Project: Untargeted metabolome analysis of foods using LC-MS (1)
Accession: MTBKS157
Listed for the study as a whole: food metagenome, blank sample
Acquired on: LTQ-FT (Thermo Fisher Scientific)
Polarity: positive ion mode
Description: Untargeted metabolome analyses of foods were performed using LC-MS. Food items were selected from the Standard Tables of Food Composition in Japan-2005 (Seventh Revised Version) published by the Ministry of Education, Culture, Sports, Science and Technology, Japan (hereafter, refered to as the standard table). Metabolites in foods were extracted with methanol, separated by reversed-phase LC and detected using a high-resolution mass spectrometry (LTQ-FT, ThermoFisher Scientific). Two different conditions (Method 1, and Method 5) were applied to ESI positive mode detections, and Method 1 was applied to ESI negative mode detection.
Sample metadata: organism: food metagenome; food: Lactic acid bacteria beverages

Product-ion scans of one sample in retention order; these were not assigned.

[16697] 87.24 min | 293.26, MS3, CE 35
275.2534 999
256.9012 171
265.3548 143
160.9953 104
217.2988 92
169.1240 81
208.9488 78
135.3168 73
183.2107 69
201.0143 63
138.9860 61
250.9579 58
155.1643 54
108.9154 44
166.8816 43
151.1743 39
247.3235 37
249.3731 37
156.9305 35
233.1898 28
235.2642 26
219.2490 23

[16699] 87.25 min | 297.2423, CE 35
279.1535 999
239.1605 125
261.0600 67
243.1227 47
197.0749 43
225.1589 41
183.0686 30
211.1551 24
153.0524 21

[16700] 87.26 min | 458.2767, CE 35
440.0515 999
441.1199 394
409.0979 221
412.2479 118
448.5216 94
342.2378 78
406.8141 72
198.9285 71
422.2047 69
389.8723 66
434.2685 66
378.3785 65
423.2150 64
277.1407 61
381.9693 58
370.2656 49
270.9951 49
207.0223 45
247.0820 37
443.3089 37
397.3368 32
327.2848 29

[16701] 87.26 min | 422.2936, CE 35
265.1287 999
404.1388 961
337.3148 549
386.7197 495
383.4373 493
355.2384 402
357.2634 353
412.6945 281
404.9573 238
175.1218 229
339.3872 206
390.8182 193
207.2102 174
391.8896 163
357.8663 161
369.2280 157
247.1834 150
376.4171 134
351.3069 133
119.0276 123
372.9099 104
281.0743 97

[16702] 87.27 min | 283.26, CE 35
265.1167 999
247.1378 415
163.0802 68
224.9999 64
241.0839 45
80.9814 45
136.9446 41
169.0598 40
186.9591 39
106.9710 34
239.2018 33
255.0696 32
165.0154 29
223.1294 29
97.0194 27
247.8032 27
120.9827 26
156.9132 26
274.3064 25
177.0705 24
115.1434 24

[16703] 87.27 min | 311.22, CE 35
293.2069 999
275.2558 167
253.2097 65
265.0311 45
283.2648 40
177.0757 40
213.1193 36
235.2273 34
221.1357 30
178.8767 23
155.1074 22
241.1163 21
183.1044 21
153.1581 20
226.8374 20

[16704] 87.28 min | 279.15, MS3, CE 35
261.3590 999
237.2750 420
221.2359 417
183.1048 297
95.0684 243
243.3245 242
139.1680 224
120.7077 174
90.8947 158
203.2097 152
171.1895 149
150.8257 136
161.2334 136
235.2261 129
153.0818 114
123.1430 100
96.9871 97
159.1884 82
107.0762 65
124.9258 65
80.9250 65
167.0859 57

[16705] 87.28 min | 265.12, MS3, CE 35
247.2648 999
203.0675 574
169.0339 540
206.8811 521
123.1411 410
181.2396 340
95.0404 316
191.2051 305
153.0157 277
229.2583 234
223.0743 204
96.9163 178
151.0343 165
221.4084 149
108.9807 128
111.1252 116
173.0321 111
177.2051 111
135.0941 100

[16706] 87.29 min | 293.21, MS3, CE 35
275.2743 999
234.9446 354
251.2049 339
262.9802 155
209.0068 145
181.0430 94
191.2668 92
111.0371 76
155.1925 75
257.3586 75
137.1211 67
223.0539 67
219.0837 66
108.9980 64
193.4014 60
247.2843 60
233.0676 53
245.2055 47
153.0844 45
142.7809 44
217.3699 42
123.0437 42

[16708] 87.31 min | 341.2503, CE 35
323.3217 999
247.1695 88
299.2470 50
135.0635 32
305.2263 30
120.9143 22

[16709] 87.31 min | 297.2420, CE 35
279.1939 999
239.1599 66
261.0931 53
197.1230 45
221.0912 35
243.2120 27
211.0456 27
237.1356 26
225.2646 22

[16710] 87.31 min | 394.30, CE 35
341.2486 999
376.4313 934
359.0775 828
345.2005 786
385.1561 372
377.2747 360
366.3958 343
304.8203 341
362.6794 338
353.4169 263
348.3010 203
226.0901 193
279.8287 143
243.1657 134
334.2958 121
349.1606 116
303.3508 105
352.7121 104
227.0268 95
193.0712 88
229.2195 82
323.1265 82

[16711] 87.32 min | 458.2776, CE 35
439.8261 999
441.2645 385
440.6634 333
409.3913 250
423.1871 171
268.1400 162
313.1404 160
383.3544 160
412.2496 132
430.4904 126
365.3075 124
136.9514 118
391.2261 116
263.2419 100
267.1859 99
280.3176 95
394.1727 90
338.1900 85
147.1850 74
429.3854 73
413.1543 63
215.0738 63

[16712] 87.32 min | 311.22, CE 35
293.1704 999
180.9832 57
209.1981 54
264.9489 42
239.2173 41
148.8894 38
253.1570 31
225.0191 22
171.0488 20

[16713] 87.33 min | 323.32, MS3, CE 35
305.1954 999
182.9637 500
247.3322 218
169.0635 185
197.1769 155
245.2650 148
287.1309 114
277.3012 110
225.2284 103
281.3536 98
295.1945 97
205.2716 78
195.0665 71
189.0218 64
92.8673 55
154.9859 52
175.2603 51
290.1056 51
213.2249 49
165.1480 49
121.0121 48
265.2682 46

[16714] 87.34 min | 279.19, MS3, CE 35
261.1888 999
243.2632 591
237.1724 363
195.3476 250
183.1111 236
168.8117 232
149.1299 232
221.2568 218
203.0864 205
124.9994 185
97.0672 181
233.2859 158
111.0439 150
161.1232 134
179.1841 127
209.2694 115
139.1091 98
193.0102 87
94.9621 84
175.3562 82
187.1860 77
197.1539 76

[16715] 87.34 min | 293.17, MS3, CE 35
275.1935 999
235.2245 324
247.2540 295
219.0822 197
251.1485 167
231.9041 129
150.9971 128
233.2574 113
256.9539 112
152.9400 89
209.0974 87
131.0888 85
163.1846 83
164.5808 75
159.0435 74
182.8514 73
207.0281 69
211.1995 62
137.3457 49
149.1787 47
180.9679 45
154.9165 42

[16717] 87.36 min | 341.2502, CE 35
323.2709 999
247.1909 90
299.1579 54
305.3210 32
135.1501 31
157.0729 30
259.2415 21
121.1521 21

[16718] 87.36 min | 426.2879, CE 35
408.1539 999
409.3177 335
380.9450 157
390.4653 114
357.3454 112
392.2982 108
381.6805 101
395.2451 100
391.1330 87
203.1996 85
245.2040 83
352.2653 82
266.0762 72
246.2108 69
143.0437 63
367.4039 62
337.1140 61
186.9911 59
127.0525 58
380.0727 52
281.2426 49
171.1995 48

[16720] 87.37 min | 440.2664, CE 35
422.1156 999
423.1219 407
404.8632 316
353.1730 278
389.2456 213
393.3065 181
238.2437 173
391.0843 167
163.1293 162
421.4266 159
345.1693 132
395.4241 128
169.0430 122
295.3605 119
371.3463 117
277.0827 110
191.0591 107
237.0771 104
280.9402 92
297.2614 87
386.2202 76
232.8797 75

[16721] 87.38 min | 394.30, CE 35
344.9480 999
261.1899 894
377.2513 825
249.1503 748
359.0391 736
340.6700 706
254.0248 573
243.1913 487
367.0677 478
360.3065 402
313.3517 387
332.1267 339
352.9652 310
275.7155 282
119.9668 217
164.9965 143
298.1071 143
291.0193 142

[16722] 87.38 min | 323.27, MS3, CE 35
305.2803 999
197.0688 564
169.0858 469
247.2853 451
183.1426 443
295.2760 255
245.2663 240
225.0540 133
131.0568 133
233.2683 119
287.4663 116
171.1716 106
205.0324 103
161.0826 93
239.0667 90
143.0185 84
178.9807 78
209.2649 67
303.4985 59
281.2693 58
157.0302 56
121.0270 48

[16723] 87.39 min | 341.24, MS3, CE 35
323.1982 999
233.1057 678
251.3801 329
191.3987 299
145.0682 296
172.9051 291
159.0948 291
135.1092 254
178.9356 169
146.9944 141
243.2572 128
149.0521 123
321.2835 111
121.2177 108
305.5166 108
160.9219 107
167.1261 91
247.2057 87
186.9291 78
108.9784 74
271.0206 70
206.5902 59

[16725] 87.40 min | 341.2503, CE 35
323.3036 999
299.2116 59
157.1936 35
135.1376 32
211.1041 28
121.0700 26
259.2558 25
295.1581 24
281.2754 24
186.9084 23
149.0320 22

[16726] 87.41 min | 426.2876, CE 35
408.2432 999
409.3703 201
296.3679 173
339.3279 167
393.9793 130
384.0161 101
336.0380 99
143.0709 98
377.2235 74
395.0302 72
374.9928 61
385.2258 38
314.1746 32
145.0502 24

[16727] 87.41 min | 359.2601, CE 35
341.2670 999
251.2482 180
315.3664 31

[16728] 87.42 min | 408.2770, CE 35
390.1950 999
373.2068 604
161.1602 584
243.1518 425
291.0519 376
390.9746 353
355.1817 329
362.1630 304
226.9076 262
238.0561 210
200.9349 209
162.1157 198
186.9807 184
308.3445 159
264.3150 149
159.0880 139
215.1746 138
199.2227 123
376.9398 103
279.1783 93
253.1374 92
358.8944 86

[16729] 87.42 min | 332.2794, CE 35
314.3386 999
279.1966 888
315.3045 751
296.2324 332
283.2059 309
297.1788 268
225.0261 242
300.8608 191
155.9198 179
254.9750 162
237.1755 133
136.8310 120
254.1343 117
261.0570 109
200.0165 106
197.1844 97
239.0256 94
107.1118 85
179.0539 85
194.9895 81
119.1465 76
211.2495 74

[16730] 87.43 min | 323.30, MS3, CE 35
305.3081 999
183.0903 474
197.1543 412
247.2250 369
168.8637 349
149.3904 345
245.3150 314
179.1656 238
114.7708 238
167.2363 230
251.1766 228
313.2906 196
104.9421 171
265.1976 163
185.2652 150
142.9861 146
180.8541 143
117.1696 138
151.0659 134
157.0073 134
164.9235 130
295.5557 121

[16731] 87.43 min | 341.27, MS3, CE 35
323.3274 999
251.3145 512
233.1080 504
247.3587 372
159.1010 248
187.0692 243
144.9607 203
173.0226 150
149.0727 92
191.2022 78
305.3671 75
325.3246 74
109.0535 69
135.0293 63
297.4462 57
132.9828 45
299.3228 41
197.4388 40
285.1806 39
146.8033 32
125.0929 30
227.1676 29
